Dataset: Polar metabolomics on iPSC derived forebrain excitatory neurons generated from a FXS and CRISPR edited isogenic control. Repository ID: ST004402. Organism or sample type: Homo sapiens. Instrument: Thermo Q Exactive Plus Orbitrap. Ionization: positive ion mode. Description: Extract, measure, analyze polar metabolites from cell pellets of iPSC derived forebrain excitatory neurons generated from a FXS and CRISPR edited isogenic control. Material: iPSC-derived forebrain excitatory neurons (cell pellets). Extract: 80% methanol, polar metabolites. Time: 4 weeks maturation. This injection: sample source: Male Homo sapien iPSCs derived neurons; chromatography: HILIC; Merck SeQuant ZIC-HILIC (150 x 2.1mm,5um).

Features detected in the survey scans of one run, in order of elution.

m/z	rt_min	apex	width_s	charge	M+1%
162.107	7.27	3.0e5	14	-	-
164.067	7.27	2.1e5	27	-	-
156.991	7.27	1.9e5	50	-	-
125.038	7.27	1.2e5	23	-	-
162.091	7.27	1.2e5	14	-	-
118.082	7.27	1.1e5	19	-	-
139.087	7.27	9.6e4	36	-	-
146.111	7.27	9.3e4	12	-	-
124.041	7.27	8.7e4	7	-	-
162.134	7.27	8.5e4	13	-	-
164.930	7.27	8.4e4	22	-	-
234.918	7.27	5.6e4	10	-	-
139.988	7.27	5.3e4	17	-	-
162.929	7.27	4.5e4	10	-	-
137.107	7.27	4.2e4	17	-	-
135.081	7.27	3.9e4	27	-	-
175.090	7.27	3.8e4	27	-	-
280.162	7.27	3.1e4	16	-	-
98.072	7.30	4.7e5	38	-	-
144.928	7.30	1.0e5	22	-	-
179.154	7.30	9.6e4	36	-	-
186.944	7.30	6.9e4	13	-	-
166.065	7.30	6.0e4	16	-	-
200.068	7.30	5.8e4	13	-	-
122.007	7.30	5.6e4	13	-	-
220.119	7.30	4.8e4	25	-	-
182.118	7.30	2.6e4	14	-	-
139.018	7.32	4.4e5	19	-	-
102.092	7.32	2.4e5	22	-	-
163.110	7.32	1.9e5	13	-	-
144.102	7.32	1.4e5	66	-	-
103.039	7.32	1.3e5	13	-	-
208.133	7.32	1.0e5	32	-	-
185.128	7.32	6.9e4	23	-	-
137.984	7.32	6.1e4	14	-	-
82.014	7.32	5.0e4	22	-	-
175.098	7.32	5.0e4	13	-	-
118.099	7.32	4.0e4	26	-	-
221.074	7.32	4.0e4	22	-	-
199.015	7.32	3.5e4	9	-	-
201.123	7.32	3.3e4	14	-	-
291.069	7.32	3.3e4	12	-	-
236.128	7.32	3.3e4	12	-	-
173.092	7.35	3.7e5	14	-	-
89.108	7.35	1.2e5	22	-	-
192.087	7.35	7.6e4	12	-	-
172.133	7.35	6.8e4	35	-	-
206.067	7.35	5.2e4	17	-	-
106.053	7.35	5.1e4	46	-	-
108.081	7.35	3.7e4	22	-	-
130.098	7.35	3.6e4	7	-	-
228.196	7.35	2.9e4	12	-	-
136.112	7.35	2.5e4	14	-	-
278.123	7.37	1.4e5	26	-	-
148.087	7.37	6.5e4	39	-	-
72.045	7.37	5.2e4	42	-	-
220.071	7.37	5.2e4	12	-	-
105.066	7.37	5.0e4	23	-	-
243.109	7.37	5.0e4	16	-	-
193.122	7.37	4.3e4	19	-	-
109.101	7.37	4.2e4	33	-	-
103.087	7.37	4.2e4	32	-	-
105.070	7.37	3.8e4	26	-	-
213.123	7.40	1.3e5	36	-	-
303.137	7.40	9.7e4	12	-	-
244.129	7.40	8.8e4	17	-	-
416.373	7.40	5.5e4	17	-	-
186.160	7.40	5.4e4	23	-	-
183.161	7.40	5.3e4	23	-	-
171.070	7.40	5.0e4	19	-	-
104.104	7.40	3.8e4	16	-	-
107.049	7.40	3.3e4	25	-	-
152.082	7.42	7.8e4	39	-	-
284.197	7.42	6.0e4	23	-	-
339.264	7.42	4.7e4	13	-	-
276.066	7.42	4.5e4	14	-	-
128.107	7.42	4.2e4	20	-	-
100.112	7.44	5.1e5	45	-	-
102.128	7.44	2.4e5	35	-	-
116.107	7.44	1.3e5	20	-	-
385.129	7.44	1.2e5	12	-	-
141.051	7.44	8.4e4	27	-	-
183.149	7.44	7.9e4	36	-	-
167.053	7.44	7.4e4	13	-	-
229.049	7.44	6.2e4	7	-	-
240.108	7.44	5.8e4	39	-	-
421.105	7.44	5.4e4	9	-	-
261.121	7.44	5.1e4	33	-	-
84.056	7.44	3.5e4	7	-	-
197.129	7.44	3.2e4	9	-	-
192.102	7.44	3.0e4	17	-	-
147.055	7.44	2.7e4	12	-	-
210.017	7.47	4.7e5	12	1	6
75.027	7.47	1.7e5	14	-	-
99.056	7.47	1.6e5	71	-	-
247.129	7.47	1.5e5	13	-	-
212.084	7.47	1.1e5	17	-	-
220.133	7.47	9.7e4	43	-	-
133.105	7.47	8.7e4	38	-	-
292.035	7.47	8.4e4	13	-	-
245.027	7.47	8.2e4	12	-	-
428.275	7.47	7.4e4	26	-	-
115.050	7.47	6.8e4	20	-	-
214.943	7.47	4.7e4	23	-	-
112.112	7.47	4.1e4	36	-	-
279.101	7.47	3.5e4	20	-	-
124.059	7.47	3.5e4	12	-	-
147.022	7.49	4.8e5	13	-	-
80.948	7.49	2.0e5	32	-	-
150.128	7.49	1.8e5	27	-	-
125.108	7.49	1.4e5	51	-	-
148.043	7.49	1.2e5	13	-	-
126.066	7.49	1.0e5	36	-	-
118.082	7.49	9.3e4	12	-	-
224.113	7.49	7.7e4	19	-	-
141.006	7.49	5.7e4	35	-	-
156.981	7.49	4.7e4	20	-	-
163.087	7.49	3.2e4	12	-	-
206.025	7.52	1.1e5	7	-	-
169.142	7.52	3.7e4	32	-	-
150.027	7.52	3.1e4	19	-	-
168.100	7.54	1.2e5	9	-	-
161.096	7.54	9.0e4	29	-	-
203.103	7.54	9.0e4	12	-	-
137.071	7.54	7.0e4	29	-	-
212.128	7.54	6.5e4	29	-	-
101.017	7.54	6.3e4	14	-	-
112.076	7.54	5.8e4	42	-	-
246.054	7.54	5.4e4	9	-	-
164.093	7.54	4.2e4	20	-	-
228.123	7.54	4.0e4	10	-	-
259.092	7.56	4.7e5	12	1	12
181.061	7.56	2.3e5	13	-	-
277.199	7.56	2.0e5	40	-	-
168.056	7.56	1.3e5	13	-	-
118.091	7.56	1.0e5	29	-	-
89.071	7.56	7.2e4	38	-	-
356.091	7.56	6.5e4	10	-	-
379.164	7.56	6.4e4	7	-	-
204.088	7.56	5.7e4	36	-	-
269.039	7.56	5.4e4	12	-	-
123.092	7.56	4.5e4	10	-	-
140.107	7.56	4.4e4	33	-	-
98.985	7.56	4.4e4	17	-	-
173.916	7.56	4.3e4	23	-	-
159.157	7.56	3.9e4	23	-	-
236.164	7.56	3.9e4	51	-	-
210.197	7.56	3.8e4	36	-	-
180.138	7.56	3.7e4	26	-	-
181.097	7.56	3.6e4	9	-	-
195.113	7.56	3.5e4	12	-	-
208.170	7.56	3.3e4	16	-	-
247.058	7.59	2.1e5	14	-	-
180.086	7.59	1.9e5	12	-	-
174.076	7.59	9.5e4	42	-	-
383.217	7.59	9.0e4	25	-	-
138.066	7.59	8.8e4	36	-	-
82.945	7.59	8.1e4	32	-	-
234.185	7.59	7.8e4	38	-	-
319.093	7.59	7.3e4	12	-	-
276.144	7.59	7.1e4	9	-	-
175.913	7.59	3.6e4	20	-	-
96.068	7.59	3.4e4	12	-	-
217.105	7.59	3.4e4	17	-	-
141.139	7.59	3.0e4	7	-	-
237.164	7.59	3.0e4	28	-	-
166.061	7.61	2.0e5	12	-	-
127.050	7.61	1.1e5	36	-	-
192.087	7.61	6.7e4	20	-	-
212.080	7.61	6.6e4	9	-	-
151.050	7.61	6.5e4	7	-	-
137.071	7.61	6.2e4	12	-	-
167.082	7.61	4.7e4	32	-	-
209.103	7.61	3.9e4	17	-	-
663.453	7.61	3.8e4	25	-	-
234.148	7.61	3.7e4	14	-	-
760.584	7.61	3.5e4	10	-	-
150.091	7.61	3.4e4	29	-	-
73.077	7.64	2.6e5	13	-	-
122.097	7.64	1.3e5	39	-	-
276.108	7.64	6.9e4	10	-	-
178.098	7.64	4.8e4	12	-	-
133.101	7.64	4.8e4	30	-	-
226.107	7.64	4.2e4	36	-	-
297.111	7.66	3.9e5	12	1	15
264.108	7.66	3.2e5	13	-	-
189.123	7.66	1.6e5	16	-	-
168.097	7.66	1.5e5	9	-	-
168.146	7.66	1.0e5	9	-	-
138.055	7.66	6.3e4	54	-	-
97.040	7.66	5.8e4	29	-	-
370.091	7.66	5.1e4	10	-	-
232.118	7.66	4.4e4	29	-	-
254.175	7.66	4.2e4	33	-	-
119.093	7.66	3.5e4	14	-	-
104.037	7.66	3.3e4	20	-	-
116.062	7.66	3.1e4	17	-	-
149.129	7.66	3.1e4	12	-	-
328.160	7.66	2.8e4	28	-	-
158.154	7.68	4.1e5	28	-	-
